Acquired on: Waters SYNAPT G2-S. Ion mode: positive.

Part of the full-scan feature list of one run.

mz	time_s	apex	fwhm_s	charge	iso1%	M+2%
152.897	41	2.1e2	14	-	-	-
262.849	41	2.0e2	11	-	-	-
229.851	41	1.8e2	7	-	-	-
173.863	41	1.7e2	9	-	-	-
290.844	41	1.7e2	13	-	-	-
263.851	41	1.6e2	7	-	-	-
185.914	41	1.4e2	15	-	-	-
80.942	41	1.1e2	12	-	-	-
244.903	41	8.9e1	12	-	-	-
408.768	42	1.8e2	17	-	-	-
307.844	42	1.7e2	14	-	-	-
247.869	42	1.1e2	11	-	-	-
116.971	43	3.1e2	13	-	-	-
114.959	43	2.6e2	22	-	-	-
149.016	43	1.9e2	23	-	-	-
318.778	43	1.6e2	17	-	-	-
197.119	43	1.2e2	13	-	-	-
272.859	43	8.1e1	7	-	-	-
114.966	43	3.3e2	9	-	-	-
165.975	43	1.6e2	7	-	-	-
168.911	43	1.5e2	6	-	-	-
202.886	43	1.3e2	4	-	-	-
117.956	43	9.7e1	6	-	-	-
99.965	44	3.7e2	8	-	-	-
217.852	44	3.4e2	9	-	-	-
197.891	44	2.6e2	13	-	-	-
165.903	44	2.3e2	3	-	-	-
260.875	44	2.3e2	10	-	-	-
140.989	44	1.8e2	14	-	-	-
181.977	44	1.6e2	36	-	-	-
262.853	44	1.3e2	7	-	-	-
259.844	44	1.2e2	8	-	-	-
296.828	44	1.2e2	6	-	-	-
240.872	44	9.0e1	5	-	-	-
117.930	46	4.5e2	27	-	-	-
210.924	46	3.0e2	22	-	-	-
138.958	46	2.2e2	30	-	-	-
124.949	46	1.8e2	5	-	-	-
323.818	46	1.7e2	18	-	-	-
181.918	46	1.4e2	10	-	-	-
